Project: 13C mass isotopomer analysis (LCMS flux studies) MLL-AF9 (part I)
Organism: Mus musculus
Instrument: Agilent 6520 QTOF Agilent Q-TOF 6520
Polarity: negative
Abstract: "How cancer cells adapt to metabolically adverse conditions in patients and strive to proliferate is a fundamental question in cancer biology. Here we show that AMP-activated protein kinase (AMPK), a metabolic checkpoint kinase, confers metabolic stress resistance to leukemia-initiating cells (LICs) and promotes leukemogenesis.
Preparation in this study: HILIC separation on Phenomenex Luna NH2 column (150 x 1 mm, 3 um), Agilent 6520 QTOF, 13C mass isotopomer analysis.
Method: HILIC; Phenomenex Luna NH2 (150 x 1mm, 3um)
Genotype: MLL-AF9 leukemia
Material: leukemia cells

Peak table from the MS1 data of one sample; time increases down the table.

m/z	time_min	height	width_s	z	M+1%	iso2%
114.054	14.99	1.7e3	8	-	-	-
143.105	14.99	1.7e3	48	-	-	-
336.897	14.99	1.6e3	23	-	-	-
332.915	15.00	3.4e3	27	-	-	-
473.178	15.02	2.7e3	10	2	47	-
359.121	15.02	2.5e3	10	-	-	-
146.046	15.02	2.3e3	16	-	-	-
415.176	15.02	1.3e3	27	-	-	-
156.029	15.04	2.7e3	6	-	-	-
947.363	15.04	2.2e3	7	1	52	-
170.045	15.04	2.1e3	8	-	-	-
486.251	15.04	1.7e3	13	-	-	-
132.029	15.04	1.6e3	7	-	-	-
389.124	15.04	1.5e3	11	-	-	-
152.985	15.05	2.8e3	6	-	-	-
114.020	15.05	2.0e3	6	-	-	-
249.032	15.07	4.0e3	7	-	-	-
265.020	15.07	4.0e3	4	-	-	-
173.088	15.07	4.0e3	7	-	-	-
232.922	15.07	2.6e3	7	-	-	-
88.040	15.07	2.3e3	7	-	-	-
283.263	15.07	2.3e3	297	-	-	-
173.005	15.07	1.7e3	28	-	-	-
502.254	15.07	1.4e3	14	-	-	-
517.269	15.07	1.4e3	7	-	-	-
423.152	15.09	3.4e3	5	-	-	-
520.107	15.09	2.0e3	5	-	-	-
489.273	15.09	1.6e3	62	-	-	-
145.051	15.10	4.9e3	6	-	-	-
85.029	15.10	2.6e3	6	-	-	-
159.065	15.10	2.2e3	7	-	-	-
188.985	15.10	2.1e3	5	-	-	-
101.024	15.10	1.4e3	8	-	-	-
177.038	15.10	1.4e3	11	-	-	-
112.039	15.12	4.8e3	7	-	-	-
131.032	15.12	3.7e3	5	-	-	-
250.007	15.12	2.7e3	5	-	-	-
68.050	15.12	1.3e3	5	-	-	-
142.050	15.12	1.3e3	10	-	-	-
168.981	15.14	2.6e3	8	-	-	-
367.084	15.14	1.6e3	10	-	-	-
207.067	15.15	2.5e3	44	1	18	-
353.070	15.17	1.4e3	8	-	-	-
73.027	15.19	3.0e3	7	-	-	-
547.162	15.19	1.5e3	14	1	47	-
119.034	15.20	3.6e3	43	-	-	-
174.973	15.22	2.9e3	9	-	-	-
192.963	15.22	2.2e3	14	-	-	-
206.936	15.22	2.1e3	8	-	-	-
617.239	15.24	2.1e3	109	-	-	-
190.969	15.24	1.7e3	9	-	-	-
322.045	15.25	5.2e3	8	-	-	-
386.968	15.25	3.4e3	10	1	23	27
159.009	15.25	2.5e3	7	1	18	-
617.153	15.25	2.5e3	9	-	-	-
87.009	15.25	1.4e3	12	-	-	-
137.025	15.25	1.2e3	10	-	-	-
314.961	15.30	2.3e3	20	-	-	-
197.153	15.30	1.9e3	14	-	-	-
572.079	15.32	5.4e3	8	1	43	-
353.072	15.32	2.3e3	10	-	-	-
314.965	15.32	2.2e3	13	-	-	-
574.085	15.32	1.8e3	9	-	-	-
195.809	15.32	1.8e3	146	-	-	-
576.090	15.32	1.3e3	8	-	-	-
575.090	15.32	1.3e3	8	-	-	-
197.807	15.34	2.2e3	204	-	-	-
231.087	15.34	1.9e3	10	-	-	-
313.045	15.34	1.5e3	7	-	-	-
227.128	15.35	4.4e3	9	-	-	-
315.049	15.35	3.1e3	10	-	-	-
314.046	15.35	2.2e3	9	-	-	-
316.057	15.35	2.0e3	9	-	-	-
317.068	15.35	1.9e3	6	-	-	-
314.049	15.37	2.0e3	7	-	-	-
635.246	15.37	1.6e3	23	-	-	-
331.097	15.37	1.5e3	23	-	-	-
519.109	15.39	3.4e3	12	1	45	-
300.048	15.39	3.0e3	10	-	-	-
173.004	15.39	2.6e3	7	-	-	-
202.943	15.39	1.7e3	8	-	-	-
388.130	15.39	1.4e3	8	-	-	-
290.082	15.39	1.3e3	7	-	-	-
329.088	15.39	1.3e3	7	-	-	-
253.038	15.40	4.8e3	7	-	-	-
223.027	15.40	4.0e3	8	-	-	-
345.088	15.40	2.6e3	12	-	-	-
163.024	15.40	2.4e3	6	-	-	-
220.027	15.40	2.4e3	12	-	-	-
917.822	15.40	1.9e3	7	3	153	-
142.050	15.40	1.8e3	13	-	-	-
354.054	15.40	1.4e3	8	-	-	-
253.037	15.42	4.5e3	10	-	-	-
348.088	15.42	4.2e3	9	1	30	20
249.033	15.42	4.1e3	4	-	-	-
272.089	15.42	4.0e3	14	1	18	-
295.092	15.42	3.1e3	6	-	-	-
682.000	15.42	2.2e3	9	1	33	-
379.097	15.42	2.1e3	14	-	-	-
288.065	15.42	1.4e3	15	-	-	-
263.003	15.42	1.3e3	7	-	-	-
348.085	15.44	4.8e3	13	1	26	18
325.033	15.44	3.2e3	14	-	-	-
632.068	15.44	2.6e3	8	1	38	34
143.062	15.44	2.2e3	12	-	-	-
303.536	15.44	1.9e3	8	-	-	-
686.025	15.44	1.4e3	6	-	-	-
454.111	15.44	1.2e3	10	-	-	-
302.532	15.45	4.5e3	7	-	-	-
563.068	15.45	3.6e3	8	1	35	-
710.046	15.45	2.6e3	9	1	51	50
318.076	15.45	2.5e3	12	-	-	-
644.025	15.45	1.8e3	5	-	-	-
494.047	15.45	1.7e3	8	-	-	-
626.052	15.45	1.6e3	7	2	52	-
625.045	15.45	1.4e3	6	2	70	-
679.997	15.47	2.8e3	10	-	-	-
248.034	15.47	1.6e3	6	-	-	-
213.015	15.49	4.9e3	7	-	-	-
122.906	15.49	4.6e3	6	-	-	-
384.984	15.49	4.1e3	10	-	-	-
684.042	15.49	2.6e3	5	-	-	-
187.060	15.49	1.8e3	9	-	-	-
291.082	15.49	1.6e3	6	-	-	-
362.002	15.49	1.4e3	5	-	-	-
620.089	15.50	1.3e3	7	-	-	-
127.075	15.52	5.1e3	7	-	-	-
300.044	15.52	3.4e3	5	-	-	-
305.044	15.52	2.6e3	9	-	-	-
537.044	15.52	2.6e3	8	1	29	-
310.985	15.52	2.1e3	5	-	-	-
215.028	15.52	2.1e3	8	-	-	-
618.083	15.52	1.7e3	10	-	-	-
403.001	15.52	1.5e3	9	-	-	-
619.084	15.52	1.4e3	8	-	-	-
323.030	15.54	3.7e3	7	1	32	-
524.046	15.54	2.2e3	7	-	-	-
587.029	15.54	2.0e3	7	-	-	-
329.986	15.54	1.6e3	5	-	-	-
343.018	15.54	1.3e3	7	-	-	-
525.050	15.54	1.3e3	6	-	-	-
252.914	15.55	3.6e3	8	-	-	-
268.972	15.55	2.7e3	6	-	-	-
327.981	15.55	2.1e3	6	-	-	-
250.989	15.55	2.1e3	7	-	-	-
640.977	15.55	2.1e3	8	1	37	50
302.054	15.55	2.0e3	9	-	-	-
176.931	15.55	1.8e3	6	-	-	-
671.028	15.55	1.7e3	7	1	45	-
642.989	15.55	1.2e3	7	-	-	-
687.007	15.55	1.2e3	4	-	-	-
664.116	15.57	5.7e3	9	1	38	33
386.998	15.57	3.4e3	5	1	26	-
212.961	15.57	2.4e3	10	-	-	-
156.928	15.57	2.2e3	6	-	-	-
918.437	15.57	1.9e3	7	-	-	-
138.981	15.57	1.5e3	12	-	-	-
243.019	15.57	1.5e3	6	-	-	-
216.908	15.57	1.5e3	6	-	-	-
667.124	15.57	1.2e3	10	-	-	-
300.048	15.59	3.5e3	6	-	-	-
207.068	15.59	2.2e3	57	-	-	-
170.886	15.59	2.0e3	6	-	-	-
523.049	15.59	1.5e3	4	-	-	-
291.039	15.60	5.7e3	7	-	-	-
96.968	15.60	4.9e3	13	-	-	-
404.041	15.60	4.0e3	10	-	-	-
319.043	15.60	4.0e3	8	-	-	-
358.997	15.60	3.4e3	6	-	-	-
356.989	15.60	2.5e3	7	-	-	-
192.958	15.60	2.4e3	30	-	-	-
233.024	15.60	1.6e3	10	-	-	-
339.008	15.60	1.4e3	8	-	-	-
405.037	15.60	1.2e3	7	-	-	-
287.953	15.62	4.8e3	8	-	-	-
198.953	15.62	4.6e3	8	-	-	-
321.050	15.62	3.2e3	6	-	-	-
232.021	15.62	2.0e3	12	-	-	-
292.041	15.62	2.0e3	8	-	-	-
141.015	15.62	1.9e3	64	-	-	-
188.963	15.62	1.9e3	7	-	-	-
293.045	15.62	1.5e3	8	-	-	-
197.957	15.64	1.6e3	6	-	-	-
188.961	15.64	1.5e3	7	-	-	-
146.046	15.64	1.3e3	20	-	-	-
198.996	15.65	1.7e3	9	-	-	-
675.316	15.67	4.5e3	8	2	74	-
318.986	15.67	1.9e3	8	-	-	-
195.031	15.67	1.8e3	42	-	-	-
672.220	15.69	1.9e3	96	-	-	-
782.045	15.69	1.5e3	7	3	151	-
177.026	15.69	1.2e3	41	-	-	-
470.141	15.70	2.2e3	6	-	-	-
354.049	15.70	2.1e3	13	-	-	-
423.093	15.70	1.4e3	12	-	-	-
472.247	15.70	1.2e3	14	-	-	-
711.312	15.72	2.5e3	11	2	57	-
400.022	15.72	2.4e3	7	-	-	-
748.357	15.72	1.9e3	5	3	99	-
388.132	15.72	1.6e3	12	-	-	-
